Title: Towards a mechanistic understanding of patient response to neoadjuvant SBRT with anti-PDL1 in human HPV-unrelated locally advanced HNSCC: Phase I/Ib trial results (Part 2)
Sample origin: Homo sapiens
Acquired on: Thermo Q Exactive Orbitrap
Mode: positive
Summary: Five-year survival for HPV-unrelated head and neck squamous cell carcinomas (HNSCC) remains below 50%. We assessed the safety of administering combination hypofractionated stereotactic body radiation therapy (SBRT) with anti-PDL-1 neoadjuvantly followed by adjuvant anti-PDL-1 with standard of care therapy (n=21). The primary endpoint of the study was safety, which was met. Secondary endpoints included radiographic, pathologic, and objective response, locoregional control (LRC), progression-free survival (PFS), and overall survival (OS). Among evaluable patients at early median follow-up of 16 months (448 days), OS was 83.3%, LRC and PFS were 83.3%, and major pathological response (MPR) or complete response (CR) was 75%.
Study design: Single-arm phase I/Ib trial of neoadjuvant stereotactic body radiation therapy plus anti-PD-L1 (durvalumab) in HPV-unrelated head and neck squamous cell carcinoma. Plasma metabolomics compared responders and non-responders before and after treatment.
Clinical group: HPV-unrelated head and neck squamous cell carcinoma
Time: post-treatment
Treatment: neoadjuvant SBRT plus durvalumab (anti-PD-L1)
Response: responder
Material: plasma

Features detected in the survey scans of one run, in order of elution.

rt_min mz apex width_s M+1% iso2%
0.80 130.977 7.0e4 7 - -
0.80 256.030 5.4e4 11 - -
0.80 127.075 4.0e4 6 - -
0.80 171.034 3.8e4 4 - -
0.80 183.101 3.7e4 5 - -
0.81 134.039 1.6e5 5 - -
0.81 99.092 1.2e5 4 - -
0.81 171.006 5.2e4 7 - -
0.81 90.091 5.1e4 5 - -
0.81 145.097 4.6e4 4 - -
0.81 138.995 4.2e4 7 - -
0.81 196.016 3.7e4 5 - -
0.81 141.989 3.6e4 7 - -
0.81 76.076 4.6e5 5 - -
0.81 140.996 2.1e5 6 - -
0.81 495.930 1.2e5 5 - -
0.81 127.979 1.2e5 6 - -
0.81 106.086 1.1e5 5 - -
0.81 689.844 1.1e5 7 - -
0.81 89.071 8.8e4 11 - -
0.81 168.982 7.9e4 7 - -
0.81 132.957 7.3e4 5 - -
0.81 112.520 6.9e4 3 - -
0.81 319.014 6.8e4 10 - -
0.81 342.029 6.4e4 5 - -
0.81 264.964 5.1e4 5 - -
0.81 166.018 4.6e4 3 - -
0.81 102.013 4.3e4 3 - -
0.81 190.979 4.0e4 4 - -
0.81 385.956 3.8e4 4 - -
0.81 129.980 3.8e4 2 - -
0.81 143.997 3.7e4 6 - -
0.82 450.959 1.6e5 7 - -
0.82 301.003 8.7e4 9 - -
0.82 180.033 7.2e4 5 - -
0.82 159.013 6.4e4 3 - -
0.82 130.988 5.2e4 5 - -
0.82 277.971 4.6e4 6 - -
0.82 283.919 4.2e4 7 - -
0.82 150.996 3.8e4 8 - -
0.82 436.983 2.9e4 2 - -
0.82 181.033 7.0e4 4 - -
0.82 184.026 4.5e4 3 - -
0.82 131.985 3.0e4 4 - -
0.83 142.991 7.6e4 47 - -
0.83 199.008 7.5e4 4 - -
0.83 240.034 6.1e4 5 - -
0.83 388.955 9.0e4 6 - -
0.83 176.983 4.3e4 4 - -
0.83 165.983 3.2e4 5 - -
0.83 170.010 2.7e4 2 - -
0.84 116.107 1.9e5 6 - -
0.84 307.024 1.6e5 8 - -
0.84 113.071 1.5e5 47 - -
0.84 134.117 1.2e5 5 - -
0.84 237.955 8.3e4 7 - -
0.84 214.003 5.9e4 4 - -
0.84 111.984 5.4e4 3 - -
0.84 336.980 4.9e4 6 - -
0.84 98.096 4.9e4 25 - -
0.84 167.017 4.7e4 3 - -
0.84 299.932 4.5e4 5 - -
0.84 99.959 4.4e4 3 - -
0.84 157.086 4.4e4 4 - -
0.84 321.998 4.3e4 3 - -
0.84 257.013 4.1e4 3 - -
0.84 291.982 3.7e4 4 - -
0.84 226.019 3.7e4 4 - -
0.84 205.028 3.3e4 1 - -
0.84 111.055 2.9e4 3 - -
0.84 333.981 2.9e4 3 - -
0.84 148.988 2.8e4 2 - -
0.84 349.007 2.6e4 2 - -
0.85 315.079 1.4e5 6 - -
0.85 229.011 5.7e4 9 - -
0.85 224.128 4.5e4 17 - -
0.85 371.019 3.2e4 2 - -
0.85 174.034 3.2e4 3 - -
0.85 233.982 3.8e4 5 - -
0.87 150.058 2.9e5 2 - -
0.87 171.029 1.6e5 4 - -
0.87 152.034 1.2e5 3 - -
0.87 763.827 1.1e5 2 - -
0.87 189.039 7.1e4 2 - -
0.87 226.055 5.7e4 2 - -
0.87 207.050 5.6e4 6 - -
0.87 634.006 3.3e5 2 42 -
0.87 615.034 2.7e5 2 25 -
0.87 68.997 2.6e5 3 - -
0.87 123.044 2.5e5 2 - -
0.87 308.021 2.5e5 2 25 -
0.87 633.008 2.4e5 2 - -
0.87 433.978 2.3e5 2 23 86
0.87 211.058 2.1e5 2 - -
0.87 238.091 2.1e5 14 - -
0.87 469.999 2.0e5 3 28 -
0.87 621.004 1.8e5 3 35 -
0.87 631.007 1.7e5 2 - -
0.87 229.155 1.6e5 3 - -
0.87 143.034 1.6e5 2 - -
0.87 510.861 1.5e5 5 - -
0.87 426.982 1.5e5 3 - -
0.87 87.007 1.5e5 3 - -
0.87 427.981 1.4e5 3 - -
0.87 125.023 1.3e5 2 - -
0.87 415.964 1.3e5 7 - -
0.87 248.149 1.2e5 2 - -
0.87 235.092 1.1e5 5 - -
0.87 526.954 1.0e5 6 - -
0.87 192.068 9.1e4 2 - -
0.87 374.108 9.1e4 1 - -
0.87 535.949 9.0e4 6 55 -
0.87 119.049 8.6e4 2 - -
0.87 599.057 7.8e4 2 - -
0.87 199.042 7.7e4 4 - -
0.87 538.957 7.7e4 7 - -
0.87 459.954 7.5e4 9 - -
0.87 538.035 7.2e4 5 - -
0.87 651.980 7.1e4 3 66 -
0.87 205.086 6.8e4 13 - -
0.87 629.998 6.7e4 2 - -
0.87 116.118 6.6e4 1 - -
0.87 220.994 6.0e4 5 - -
0.87 235.071 5.6e4 8 - -
0.87 540.954 5.4e4 3 - -
0.87 347.928 5.2e4 12 - -
0.87 144.066 5.0e4 31 - -
0.87 647.026 4.9e4 2 - -
0.87 106.520 4.9e4 6 - -
0.87 601.046 4.6e4 2 - -
0.87 141.102 4.5e4 24 - -
0.87 384.987 3.9e4 3 - -
0.87 101.023 3.8e4 2 - -
0.87 839.052 3.7e4 1 - -
0.87 529.041 3.7e4 3 - -
0.88 335.977 3.5e5 7 - -
0.88 393.982 3.3e5 4 13 -
0.88 332.004 2.8e5 11 - -
0.88 212.008 2.5e5 2 14 -
0.88 219.047 2.4e5 21 - -
0.88 328.983 2.3e5 5 - -
0.88 305.967 1.9e5 5 - -
0.88 451.988 1.7e5 2 - -
0.88 322.076 1.6e5 2 - -
0.88 488.879 1.5e5 7 - -
0.88 338.985 1.5e5 4 - -
0.88 180.029 1.3e5 3 - -
0.88 655.988 1.1e5 4 - -
0.88 446.004 1.1e5 3 - -
0.88 417.013 9.7e4 2 - -
0.88 654.988 9.7e4 8 - -
0.88 354.011 9.6e4 5 - -
0.88 234.060 9.6e4 3 - -
0.88 464.955 8.4e4 11 - -
0.88 103.095 7.4e4 23 - -
0.88 350.015 7.3e4 14 - -
0.88 96.044 6.8e4 3 - -
0.88 232.521 5.8e4 4 - -
0.88 304.983 5.6e4 4 - -
0.88 233.138 5.5e4 11 - -
0.88 150.027 5.5e4 26 - -
0.88 446.974 5.5e4 3 - -
0.88 127.123 5.5e4 22 - -
0.88 188.055 5.4e4 1 - -
0.88 85.065 5.4e4 60 - -
0.88 142.123 5.4e4 21 - -
0.88 238.988 5.1e4 13 - -
0.88 315.019 5.0e4 4 - -
0.88 169.122 4.9e4 29 - -
0.88 199.180 4.7e4 15 - -
0.88 114.055 4.7e4 19 - -
0.88 162.076 4.6e4 2 - -
0.88 158.117 4.6e4 24 - -
0.88 195.087 4.2e4 3 - -
0.88 221.492 4.1e4 2 - -
0.88 318.999 4.1e4 4 - -
0.88 188.078 4.0e4 4 - -
0.88 152.071 3.9e4 2 - -
0.88 199.169 3.9e4 4 - -
0.88 344.930 3.9e4 6 - -
0.88 384.965 3.7e4 2 - -
0.88 356.009 3.4e4 3 - -
0.89 473.949 1.5e5 10 - -
0.89 359.008 1.2e5 7 - -
0.89 380.010 9.8e4 10 - -
0.89 539.954 8.8e4 4 - -
0.89 344.993 6.5e4 7 - -
0.89 127.075 4.9e4 20 - -
0.89 261.009 4.4e4 13 - -
0.89 158.081 3.7e4 25 - -
0.89 154.518 3.0e4 5 - -
0.89 146.081 2.6e4 3 - -
0.89 202.093 7.7e4 3 - -
0.89 283.263 5.6e4 28 - -
0.89 196.993 5.6e4 6 - -
0.89 179.093 5.3e4 13 - -
0.89 475.946 5.0e4 10 - -
0.89 294.959 4.9e4 10 - -
0.89 369.351 4.6e4 12 - -
0.89 285.984 3.2e4 11 - -
0.89 268.065 3.1e4 2 - -
0.90 324.128 8.6e4 4 - -
0.90 240.008 3.0e4 2 - -
0.90 180.034 2.9e4 2 - -
0.90 291.975 2.5e5 14 - -
0.90 310.003 8.0e4 6 - -
0.90 281.008 6.9e4 13 - -
0.90 235.003 6.4e4 15 - -
0.90 495.930 5.8e4 4 - -
0.90 112.519 4.7e4 5 - -
0.90 313.034 4.5e4 4 - -
0.90 245.980 4.5e4 8 - -
0.90 73.065 4.3e4 7 - -
0.90 293.973 4.3e4 6 - -
0.90 342.015 4.1e4 14 - -
0.90 295.974 3.9e4 7 - -
0.90 145.513 3.7e4 4 - -
0.90 202.029 3.4e4 7 - -
0.91 328.014 6.3e4 7 - -
0.92 619.974 5.4e4 7 - -
0.93 104.107 3.0e5 22 - -
0.93 164.136 6.9e4 60 - -
0.93 98.060 5.4e4 36 - -
0.93 167.017 4.2e4 6 - -
0.93 314.982 3.9e4 4 - -
0.93 304.997 3.5e4 3 - -
0.93 199.169 2.9e4 5 - -
0.93 235.169 2.5e4 5 - -
0.93 291.951 2.6e5 15 - -
0.93 196.008 1.7e5 7 - -
0.93 144.997 6.2e4 7 - -
0.93 172.992 5.2e4 8 - -
0.93 154.997 4.2e4 6 - -
0.93 166.506 3.6e4 4 - -
0.93 304.024 3.5e4 7 - -
0.93 126.091 3.0e4 5 - -
0.94 219.966 8.9e4 13 - -
0.94 130.982 4.9e4 10 - -
0.94 159.113 3.7e4 19 - -
0.94 169.013 3.5e4 4 - -
0.94 170.010 3.4e4 6 - -
0.94 139.112 3.4e4 11 - -
0.94 181.033 3.3e4 3 - -
0.94 139.087 3.2e4 23 - -
0.94 88.503 3.2e4 2 - -
0.94 83.085 2.4e4 3 - -
0.94 172.977 2.7e5 13 - -
0.94 240.987 9.7e4 14 - -
0.94 349.017 6.7e4 28 - -
0.94 166.018 6.6e4 7 - -
0.94 201.955 6.4e4 15 - -
0.94 153.002 5.2e4 11 - -
0.94 127.087 2.8e4 5 - -
0.94 208.065 2.7e4 2 - -
0.94 355.081 2.6e4 1 - -
0.95 224.039 2.1e5 12 - -
0.95 332.977 1.3e5 13 - -
0.95 144.138 1.0e5 21 - -
0.95 152.003 7.9e4 8 - -
0.95 264.964 3.9e4 9 - -
0.95 85.078 3.8e4 20 - -
0.95 232.953 3.7e4 4 - -
0.95 190.050 3.3e4 5 - -
0.95 102.535 3.3e4 3 - -
0.95 338.034 3.1e4 2 - -
0.96 192.050 3.0e4 4 - -
0.96 85.028 2.6e4 3 - -
0.96 155.070 2.4e4 16 - -
0.97 214.003 8.5e4 11 - -
0.97 281.922 1.6e5 14 - -
0.97 181.993 1.0e5 11 - -
0.97 322.949 1.0e5 9 - -
0.97 134.928 5.7e4 30 - -
0.97 349.993 3.6e4 7 - -
0.97 142.967 3.1e4 35 - -
0.97 176.128 2.5e4 3 - -
0.97 134.106 2.4e4 6 - -
0.98 237.954 9.8e4 23 - -
0.98 87.044 5.9e4 18 - -
0.98 120.102 4.2e4 26 - -
0.98 306.003 3.6e4 7 - -
0.98 194.049 3.5e4 12 - -
0.98 299.932 3.4e4 10 - -
0.98 198.041 3.1e4 10 - -
0.98 196.045 3.5e5 12 - -
0.98 236.956 8.0e4 25 - -
0.98 162.149 7.9e4 22 - -
0.98 283.919 5.7e4 11 - -
0.98 92.071 5.1e4 13 - -
0.98 124.956 4.2e4 38 - -
0.98 142.086 4.0e4 51 - -
0.98 353.001 3.2e4 6 - -
0.98 197.005 3.0e4 3 - -
0.98 130.123 2.8e4 10 - -
0.98 157.097 2.7e4 7 - -
0.98 101.011 2.5e4 4 - -
0.99 100.014 6.6e4 35 - -
0.99 112.520 5.0e4 6 - -
0.99 195.049 3.7e4 13 - -
1.00 163.075 2.9e4 15 - -
1.00 88.023 2.6e4 3 - -
1.00 201.024 4.4e4 13 - -
1.00 128.071 3.8e4 23 - -
1.00 142.986 3.3e4 33 - -
1.00 202.093 3.1e4 3 - -
1.00 143.107 2.5e4 5 - -
1.00 85.028 2.3e4 3 - -
1.01 100.513 1.2e5 37 - -
1.01 79.018 6.3e4 34 - -
1.01 182.022 3.1e4 3 - -
1.01 288.983 2.0e4 2 - -
1.02 78.999 2.5e4 12 - -
1.03 244.998 5.2e4 7 - -
1.03 243.027 4.6e4 8 - -
1.03 262.110 4.2e4 9 - -
1.03 124.039 2.3e4 3 - -
1.03 338.034 2.3e4 2 - -
1.03 193.989 2.3e4 2 - -
1.03 244.025 2.3e4 3 - -
1.03 235.169 2.2e4 3 - -
1.04 194.117 7.2e4 7 - -
1.04 99.014 6.2e4 8 - -
1.04 121.966 3.1e4 11 - -
1.04 129.055 2.6e4 2 - -
1.05 147.047 2.9e4 4 - -
1.05 227.200 1.8e4 3 - -
1.06 227.039 4.4e4 12 - -
1.06 164.074 3.3e4 3 - -
1.06 123.080 2.3e4 3 - -
1.06 101.509 5.8e4 31 - -
1.06 154.050 3.8e4 9 - -
1.06 118.065 2.1e4 3 - -
1.07 101.011 2.8e4 10 - -
1.08 79.042 4.2e5 23 - -
1.08 137.046 2.1e5 4 - -
1.08 269.087 1.2e5 4 - -
1.08 112.519 7.1e4 3 - -
1.08 486.864 4.5e4 20 - -
1.08 125.964 3.3e4 35 - -
1.08 331.915 3.1e4 24 - -
1.08 266.086 3.0e4 14 - -
1.08 250.147 2.4e4 7 - -
1.08 252.943 2.3e4 6 - -
1.08 354.040 2.1e4 5 - -
1.08 351.012 1.9e4 6 - -
1.08 126.972 3.1e5 49 - -
1.08 218.138 3.0e5 4 8 -
1.08 153.066 1.8e5 10 - -
1.08 181.026 1.6e5 9 - -
1.08 218.978 1.3e5 26 - -
1.08 199.029 1.1e5 35 - -
1.08 154.967 9.6e4 34 - -
1.08 102.013 9.3e4 40 - -
1.08 145.133 8.9e4 23 - -
1.08 174.953 8.5e4 28 - -
1.08 226.084 7.7e4 7 - -
1.08 146.081 5.0e4 13 - -
1.08 198.052 4.6e4 9 - -
1.08 238.952 3.7e4 10 - -
1.08 337.014 3.6e4 36 - -
1.08 224.988 3.5e4 27 - -
1.08 102.535 3.5e4 8 - -
1.08 183.113 3.2e4 3 - -
1.08 531.922 3.2e4 30 - -
1.08 126.091 3.1e4 15 - -
1.08 176.128 3.1e4 4 - -
1.08 95.044 3.1e4 4 - -
1.08 149.988 2.8e4 21 - -
1.08 159.084 2.7e4 3 - -
1.08 126.055 2.6e4 3 - -
1.08 285.083 2.6e4 4 - -
1.08 99.080 2.5e4 16 - -
1.08 325.220 2.4e4 7 - -
1.08 298.949 2.2e4 6 - -
1.08 96.961 2.1e4 4 - -
1.08 94.065 2.1e4 2 - -
1.08 356.010 2.1e4 3 - -
1.08 367.991 2.0e4 3 - -
1.08 195.087 2.0e4 6 - -
1.09 100.510 3.7e5 52 - -
1.09 295.987 1.8e4 4 - -
1.09 127.967 3.4e4 31 - -
1.09 156.997 2.4e4 7 - -
1.10 102.034 3.6e5 25 - -
1.10 99.092 2.9e4 10 - -
1.10 301.140 2.6e4 5 - -
1.10 116.524 2.6e4 4 - -
1.10 124.039 2.3e4 6 - -
1.10 97.065 1.9e4 5 - -
1.11 99.013 4.1e4 1 - -
1.12 81.053 1.7e5 24 - -
1.12 254.067 3.0e4 15 - -
1.12 232.980 2.7e4 6 - -
1.12 110.522 6.6e4 9 - -
1.12 169.997 2.0e4 3 - -
1.13 143.107 2.5e4 7 - -
1.14 115.954 2.3e4 3 - -
1.14 82.537 1.4e5 42 - -
1.14 266.122 1.2e5 13 - -
1.14 229.055 5.8e4 15 - -
